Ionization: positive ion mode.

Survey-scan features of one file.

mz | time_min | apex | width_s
261.110 | 4.31 | 5.9e4 | 3
261.110 | 4.39 | 1.6e5 | 3
214.920 | 4.51 | 8.2e5 | 1
84.961 | 4.51 | 7.1e5 | 1
298.046 | 4.51 | 3.2e4 | 1
250.177 | 4.63 | 1.5e4 | 6
158.154 | 4.66 | 7.6e4 | 3
225.195 | 4.71 | 1.7e4 | 3
292.153 | 4.73 | 5.1e4 | 3
299.183 | 4.90 | 3.6e4 | 3
274.276 | 4.91 | 4.6e5 | 2
130.967 | 4.91 | 2.3e4 | 179
230.249 | 4.93 | 2.5e4 | 3
290.269 | 4.97 | 4.2e4 | 3
214.920 | 5.01 | 8.0e5 | 1
84.961 | 5.01 | 6.6e5 | 1
344.880 | 5.01 | 1.4e5 | 4
125.987 | 5.02 | 1.7e5 | 150
142.976 | 5.07 | 2.4e4 | 293
255.945 | 5.09 | 1.9e4 | 138
288.291 | 5.10 | 3.4e4 | 3
242.285 | 5.13 | 1.9e5 | 3
230.246 | 5.23 | 2.2e4 | 2
387.322 | 5.34 | 7.9e4 | 3
437.193 | 5.42 | 1.7e4 | 3
346.199 | 5.44 | 4.5e4 | 3
238.112 | 5.45 | 1.4e4 | 3
459.245 | 5.45 | 5.2e5 | 3
475.221 | 5.45 | 1.3e5 | 3
429.368 | 5.45 | 3.8e4 | 3
459.465 | 5.45 | 2.4e4 | 2
238.109 | 5.45 | 1.4e4 | 3
413.337 | 5.50 | 1.2e5 | 3
214.920 | 5.51 | 7.2e5 | 1
84.961 | 5.51 | 6.0e5 | 1
474.839 | 5.51 | 1.6e5 | 3
298.046 | 5.51 | 2.5e4 | 2
88.954 | 5.51 | 1.6e4 | 2
302.305 | 5.52 | 4.3e4 | 3
539.210 | 5.52 | 1.4e4 | 3
354.284 | 5.62 | 1.1e5 | 3
359.239 | 5.62 | 7.9e4 | 3
337.105 | 5.63 | 1.2e5 | 3
396.310 | 5.66 | 2.2e4 | 3
282.281 | 5.74 | 8.5e4 | 3
494.323 | 5.80 | 2.5e4 | 4
255.193 | 5.83 | 1.7e4 | 3
372.309 | 5.84 | 7.4e4 | 3
299.221 | 5.84 | 7.9e4 | 3
304.301 | 5.85 | 4.4e4 | 3
343.245 | 5.86 | 2.9e4 | 3
321.264 | 5.86 | 1.5e4 | 3
511.159 | 5.86 | 1.6e4 | 3
502.292 | 5.91 | 1.6e4 | 3
520.340 | 5.91 | 1.5e4 | 3
415.353 | 5.91 | 2.0e4 | 3
478.294 | 5.99 | 3.5e4 | 3
398.328 | 6.00 | 7.9e4 | 4
502.292 | 6.00 | 4.5e4 | 3
214.920 | 6.01 | 7.8e5 | 1
84.961 | 6.01 | 6.2e5 | 1
298.045 | 6.01 | 2.7e4 | 2
88.954 | 6.01 | 1.6e4 | 2
520.341 | 6.02 | 2.1e5 | 3
544.339 | 6.02 | 9.7e4 | 3
104.106 | 6.02 | 4.8e4 | 3
279.647 | 6.02 | 3.3e4 | 3
459.355 | 6.02 | 2.1e4 | 3
291.646 | 6.02 | 1.8e4 | 3
542.320 | 6.02 | 1.6e4 | 3
457.399 | 6.03 | 1.5e4 | 3
424.342 | 6.15 | 3.4e5 | 3
267.648 | 6.17 | 2.3e4 | 3
462.298 | 6.17 | 2.2e4 | 3
496.339 | 6.17 | 1.6e5 | 3
104.106 | 6.17 | 2.4e4 | 3
518.320 | 6.17 | 1.8e4 | 3
118.122 | 6.21 | 1.4e4 | 116
369.350 | 6.23 | 1.6e4 | 83
303.231 | 6.24 | 1.7e4 | 3
269.210 | 6.27 | 8.6e4 | 2
752.513 | 6.27 | 5.6e4 | 3
313.236 | 6.28 | 3.5e5 | 3
291.252 | 6.28 | 2.4e4 | 3
454.293 | 6.28 | 3.1e5 | 3
708.487 | 6.28 | 1.7e5 | 3
357.260 | 6.28 | 7.7e4 | 3
335.278 | 6.28 | 4.3e4 | 3
476.274 | 6.28 | 3.4e4 | 3
246.623 | 6.28 | 2.5e4 | 3
713.442 | 6.28 | 2.3e4 | 3
492.239 | 6.28 | 2.2e4 | 3
436.282 | 6.29 | 2.6e4 | 3
664.462 | 6.30 | 3.0e5 | 3
669.418 | 6.30 | 4.1e4 | 3
496.339 | 6.31 | 2.5e6 | 3
518.322 | 6.31 | 6.3e5 | 3
267.648 | 6.31 | 2.9e5 | 3
496.740 | 6.31 | 4.7e4 | 3
515.312 | 6.31 | 4.5e4 | 2
534.292 | 6.31 | 3.2e4 | 3
276.654 | 6.31 | 3.1e4 | 3
518.551 | 6.31 | 2.5e4 | 2
459.246 | 6.31 | 2.5e4 | 3
478.328 | 6.31 | 2.3e4 | 3
597.282 | 6.31 | 2.2e4 | 3
603.298 | 6.31 | 1.5e4 | 3
496.567 | 6.32 | 1.3e5 | 3
580.292 | 6.32 | 1.0e5 | 3
309.625 | 6.32 | 3.1e4 | 4
496.859 | 6.32 | 2.4e4 | 2
620.435 | 6.32 | 4.6e5 | 3
104.107 | 6.32 | 1.1e5 | 4
625.392 | 6.32 | 6.1e4 | 4
480.307 | 6.32 | 2.2e4 | 3
339.288 | 6.32 | 1.4e4 | 3
620.690 | 6.32 | 1.4e4 | 2
576.409 | 6.34 | 5.3e5 | 3
576.655 | 6.34 | 2.0e4 | 2
559.382 | 6.34 | 1.6e4 | 3
581.367 | 6.34 | 8.6e4 | 3
522.355 | 6.35 | 3.7e4 | 3
532.385 | 6.35 | 4.6e5 | 3
537.341 | 6.35 | 1.2e5 | 3
515.359 | 6.35 | 2.1e4 | 3
532.618 | 6.35 | 1.6e4 | 2
365.135 | 6.35 | 1.5e4 | 6
488.357 | 6.37 | 3.0e5 | 3
493.312 | 6.37 | 2.0e5 | 3
421.233 | 6.37 | 1.4e5 | 3
399.251 | 6.37 | 3.9e4 | 3
471.330 | 6.37 | 2.6e4 | 3
449.289 | 6.38 | 2.3e5 | 3
444.332 | 6.38 | 1.5e5 | 3
427.306 | 6.38 | 3.4e4 | 4
405.261 | 6.38 | 2.7e5 | 3
361.235 | 6.38 | 1.7e5 | 3
383.278 | 6.38 | 2.4e4 | 4
317.209 | 6.39 | 1.9e4 | 4
118.065 | 6.39 | 1.3e4 | 6
400.341 | 6.40 | 5.1e5 | 3
332.332 | 6.40 | 1.0e5 | 3
400.546 | 6.40 | 2.2e4 | 2
480.310 | 6.45 | 5.3e5 | 3
502.288 | 6.45 | 4.9e4 | 3
518.257 | 6.45 | 3.9e4 | 3
259.631 | 6.45 | 3.5e4 | 3
475.212 | 6.45 | 2.9e4 | 3
480.530 | 6.45 | 2.6e4 | 2
462.298 | 6.45 | 2.5e4 | 3
339.288 | 6.45 | 2.5e4 | 3
522.355 | 6.47 | 6.9e5 | 3
544.337 | 6.47 | 1.7e5 | 3
280.657 | 6.47 | 7.3e4 | 3
522.589 | 6.47 | 2.9e4 | 2
606.307 | 6.47 | 2.1e4 | 3
438.297 | 6.48 | 7.9e5 | 3
104.107 | 6.48 | 6.2e4 | 4
460.279 | 6.48 | 5.3e4 | 3
438.511 | 6.48 | 4.2e4 | 2
238.627 | 6.48 | 3.8e4 | 4
476.246 | 6.48 | 3.4e4 | 3
433.201 | 6.48 | 2.0e4 | 3
482.360 | 6.49 | 2.4e4 | 3
448.340 | 6.49 | 1.7e4 | 3
426.359 | 6.50 | 8.1e5 | 3
426.566 | 6.50 | 4.0e4 | 3
214.920 | 6.51 | 7.7e5 | 1
84.961 | 6.51 | 6.3e5 | 1
81.521 | 6.52 | 1.9e4 | 183
572.370 | 6.52 | 1.6e4 | 3
383.206 | 6.55 | 1.6e5 | 3
411.094 | 6.56 | 1.8e4 | 3
452.374 | 6.61 | 8.3e4 | 3
506.326 | 6.62 | 1.5e4 | 3
459.219 | 6.63 | 1.7e4 | 3
464.315 | 6.63 | 4.0e5 | 3
486.293 | 6.63 | 2.9e4 | 3
508.375 | 6.63 | 2.5e4 | 3
251.636 | 6.63 | 2.0e4 | 4
502.260 | 6.63 | 1.9e4 | 3
464.534 | 6.63 | 1.4e4 | 2
548.369 | 6.64 | 4.1e4 | 3
358.367 | 6.66 | 1.2e5 | 3
510.354 | 6.68 | 1.8e4 | 3
368.352 | 6.70 | 1.6e4 | 3
327.252 | 6.71 | 5.2e5 | 3
371.275 | 6.71 | 5.8e4 | 3
305.269 | 6.71 | 3.4e4 | 3
349.295 | 6.71 | 2.5e4 | 3
284.226 | 6.71 | 1.4e4 | 3
283.227 | 6.72 | 1.1e5 | 2
490.329 | 6.80 | 1.8e4 | 3
452.313 | 6.85 | 1.7e4 | 3
360.362 | 6.87 | 2.9e4 | 3
341.305 | 6.88 | 3.0e4 | 3
482.322 | 6.89 | 4.8e4 | 4
428.373 | 6.89 | 2.0e5 | 3
524.370 | 6.91 | 6.3e4 | 3
454.390 | 6.94 | 1.0e5 | 3
214.920 | 7.01 | 7.2e5 | 1
84.961 | 7.01 | 5.7e5 | 1
298.045 | 7.01 | 2.1e4 | 2
425.215 | 7.02 | 1.1e5 | 3
725.554 | 7.02 | 4.7e4 | 3
782.565 | 7.03 | 8.4e4 | 3
480.404 | 7.03 | 2.6e4 | 3
808.582 | 7.03 | 2.3e4 | 3
566.276 | 7.03 | 1.4e4 | 4
482.326 | 7.03 | 2.1e6 | 3
504.307 | 7.03 | 2.4e5 | 3
464.315 | 7.03 | 1.2e5 | 3
341.307 | 7.03 | 9.1e4 | 3
482.546 | 7.03 | 9.0e4 | 3
520.271 | 7.03 | 7.3e4 | 3
260.641 | 7.03 | 7.0e4 | 3
482.721 | 7.03 | 3.1e4 | 2
477.229 | 7.03 | 3.0e4 | 3
501.298 | 7.03 | 2.2e4 | 2
538.243 | 7.03 | 1.9e4 | 3
269.643 | 7.03 | 1.4e4 | 4
461.264 | 7.03 | 1.3e4 | 3
522.318 | 7.05 | 2.4e4 | 2
546.353 | 7.05 | 7.1e5 | 3
281.662 | 7.05 | 8.9e4 | 3
562.326 | 7.05 | 3.0e4 | 3
546.593 | 7.05 | 2.9e4 | 2
487.278 | 7.05 | 2.4e4 | 3
524.372 | 7.06 | 2.2e6 | 3
281.666 | 7.06 | 9.5e4 | 3
524.603 | 7.06 | 8.6e4 | 3
608.324 | 7.06 | 3.5e4 | 3
524.785 | 7.06 | 2.9e4 | 2
290.669 | 7.06 | 1.3e4 | 4
104.107 | 7.07 | 8.5e4 | 4
371.264 | 7.12 | 1.3e4 | 54
508.340 | 7.13 | 2.2e4 | 3
550.388 | 7.15 | 2.2e4 | 3
399.770 | 7.17 | 1.3e4 | 71
526.314 | 7.20 | 5.6e4 | 8
735.417 | 7.22 | 2.1e4 | 3
466.331 | 7.23 | 5.5e5 | 3
488.311 | 7.23 | 4.7e4 | 3
466.549 | 7.23 | 2.8e4 | 2
252.643 | 7.23 | 1.6e4 | 3
504.278 | 7.23 | 1.4e4 | 3
485.112 | 7.27 | 2.1e4 | 3
456.404 | 7.29 | 1.4e4 | 3
735.417 | 7.41 | 1.6e4 | 2
367.194 | 7.46 | 4.5e4 | 2
329.250 | 7.47 | 1.3e5 | 3
385.167 | 7.47 | 1.9e4 | 3
118.122 | 7.49 | 2.1e4 | 70
84.961 | 7.51 | 5.3e5 | 1
725.554 | 7.52 | 6.0e4 | 10
735.398 | 7.56 | 8.0e5 | 3
735.671 | 7.56 | 2.7e4 | 2
719.427 | 7.56 | 3.6e6 | 3
742.501 | 7.56 | 5.5e5 | 2
714.469 | 7.56 | 5.4e5 | 3
473.193 | 7.56 | 3.5e5 | 3
719.696 | 7.56 | 2.3e5 | 3
307.131 | 7.56 | 1.0e5 | 3
719.910 | 7.56 | 8.8e4 | 3
719.806 | 7.56 | 8.3e4 | 1
720.042 | 7.56 | 5.6e4 | 3
796.547 | 7.56 | 2.9e4 | 2
368.199 | 7.56 | 2.7e4 | 3
455.181 | 7.56 | 2.1e4 | 3
714.737 | 7.56 | 2.0e4 | 2
721.186 | 7.56 | 1.7e4 | 2
377.185 | 7.56 | 1.3e4 | 3
717.409 | 7.58 | 5.5e5 | 2
259.170 | 7.58 | 2.9e4 | 2
741.405 | 7.58 | 1.8e4 | 2
740.484 | 7.58 | 1.6e4 | 3
717.683 | 7.58 | 1.6e4 | 2
305.248 | 7.59 | 7.7e5 | 3
703.573 | 7.59 | 2.0e5 | 48
343.196 | 7.59 | 9.5e4 | 3
361.166 | 7.59 | 9.1e4 | 3
287.239 | 7.59 | 6.7e4 | 2
733.380 | 7.59 | 3.7e4 | 3
269.227 | 7.59 | 2.4e4 | 3
327.216 | 7.59 | 1.5e4 | 3
349.211 | 7.59 | 4.5e4 | 3
270.279 | 7.59 | 3.5e4 | 3
282.281 | 7.62 | 3.2e4 | 4
425.287 | 7.62 | 1.7e4 | 3
331.263 | 7.66 | 3.4e4 | 3
376.319 | 7.66 | 2.6e4 | 4
368.426 | 7.67 | 7.4e4 | 3
245.227 | 7.69 | 2.0e4 | 3
263.237 | 7.69 | 8.1e4 | 3
337.169 | 7.69 | 7.8e4 | 3
319.196 | 7.69 | 1.4e4 | 3
313.273 | 7.74 | 1.7e4 | 3
361.234 | 7.78 | 1.3e4 | 66
282.222 | 7.80 | 6.7e4 | 3
339.289 | 7.83 | 1.4e4 | 3
307.263 | 7.85 | 1.4e4 | 3
90.508 | 7.87 | 3.3e4 | 31
512.502 | 7.87 | 2.4e4 | 3
559.130 | 7.88 | 1.4e4 | 3
98.961 | 7.88 | 1.4e4 | 95
141.984 | 7.90 | 3.7e4 | 32
139.989 | 7.91 | 1.0e5 | 33
725.554 | 7.92 | 1.9e5 | 36
184.986 | 7.94 | 1.7e4 | 31
125.987 | 8.01 | 2.2e4 | 1
284.298 | 8.01 | 1.4e4 | 2
758.567 | 8.01 | 4.1e4 | 51
760.586 | 8.02 | 6.2e5 | 48
786.600 | 8.02 | 1.5e5 | 50
488.357 | 8.02 | 3.1e4 | 83
746.601 | 8.02 | 2.6e4 | 45
798.539 | 8.02 | 2.3e4 | 37
760.867 | 8.02 | 1.8e4 | 26
333.279 | 8.02 | 1.5e4 | 3
406.330 | 8.03 | 1.3e5 | 6
338.342 | 8.03 | 7.2e4 | 6
279.092 | 8.03 | 2.0e4 | 122
675.542 | 8.04 | 3.4e4 | 10
810.595 | 8.08 | 4.9e4 | 37
705.587 | 8.08 | 4.2e4 | 36
697.523 | 8.08 | 3.6e4 | 11
867.542 | 8.08 | 2.6e4 | 37
784.575 | 8.09 | 6.9e4 | 36
581.365 | 8.10 | 2.1e4 | 50
395.220 | 8.10 | 1.5e4 | 3
198.185 | 8.10 | 5.4e4 | 120
806.564 | 8.10 | 2.0e4 | 26
540.534 | 8.11 | 1.4e4 | 3
782.565 | 8.15 | 6.1e5 | 25
808.582 | 8.15 | 1.7e5 | 25
727.568 | 8.15 | 5.4e4 | 26
780.551 | 8.15 | 4.4e4 | 25
768.581 | 8.15 | 3.4e4 | 26
850.552 | 8.15 | 2.8e4 | 18
537.339 | 8.15 | 2.7e4 | 69
782.851 | 8.15 | 2.0e4 | 8
832.580 | 8.15 | 1.6e4 | 31
724.525 | 8.15 | 1.5e4 | 30
754.537 | 8.15 | 1.3e4 | 25
723.538 | 8.15 | 1.8e4 | 9
756.550 | 8.15 | 1.8e4 | 22
625.390 | 8.15 | 1.4e4 | 50
701.558 | 8.17 | 1.6e4 | 11
196.171 | 8.17 | 1.8e5 | 90
194.154 | 8.19 | 1.4e4 | 152
310.310 | 8.21 | 1.5e5 | 3
284.295 | 8.23 | 2.6e4 | 4
473.300 | 8.23 | 4.1e4 | 3
451.317 | 8.23 | 2.2e4 | 3
336.324 | 8.30 | 2.3e4 | 3
732.558 | 8.47 | 2.1e4 | 4
688.534 | 8.48 | 2.4e4 | 4
649.464 | 8.50 | 1.9e4 | 4
209.204 | 8.51 | 1.5e4 | 2
284.296 | 8.51 | 1.3e4 | 2
644.507 | 8.51 | 2.8e4 | 4
605.438 | 8.52 | 3.7e4 | 4
600.482 | 8.52 | 2.9e4 | 4
708.505 | 8.52 | 2.1e4 | 11
663.453 | 8.52 | 1.9e4 | 10
561.412 | 8.52 | 4.2e4 | 4
556.456 | 8.52 | 2.4e4 | 4
517.386 | 8.53 | 3.5e4 | 4
473.361 | 8.53 | 1.4e4 | 5
413.266 | 8.60 | 6.6e5 | 3
391.283 | 8.60 | 7.9e4 | 4
413.473 | 8.60 | 3.2e4 | 3
149.023 | 8.60 | 1.3e4 | 3
338.342 | 8.76 | 1.8e6 | 3
321.316 | 8.76 | 4.3e4 | 3
338.673 | 8.76 | 3.6e4 | 2
312.325 | 8.84 | 1.6e4 | 4
304.303 | 9.00 | 2.7e4 | 2
209.204 | 9.00 | 1.6e4 | 2
209.204 | 9.50 | 1.7e4 | 2
531.405 | 9.56 | 1.5e4 | 3
553.387 | 9.57 | 3.7e4 | 3
304.303 | 10.00 | 3.0e4 | 2
209.204 | 10.00 | 1.6e4 | 2
217.104 | 10.03 | 1.3e4 | 28
125.085 | 10.10 | 2.0e4 | 146
124.088 | 10.15 | 1.9e5 | 144
217.104 | 10.16 | 1.3e4 | 23
234.040 | 10.17 | 1.9e4 | 158
430.378 | 10.22 | 4.2e4 | 5
429.373 | 10.22 | 8.4e4 | 4
102.128 | 10.51 | 1.8e4 | 9
118.124 | 10.52 | 8.5e4 | 6
369.350 | 10.54 | 2.5e4 | 5
144.984 | 10.58 | 1.7e6 | 1
103.956 | 10.58 | 9.4e5 | 2
493.312 | 10.58 | 8.2e4 | 3
537.339 | 10.58 | 7.7e4 | 3
581.366 | 10.58 | 6.6e4 | 3
449.288 | 10.58 | 6.3e4 | 3
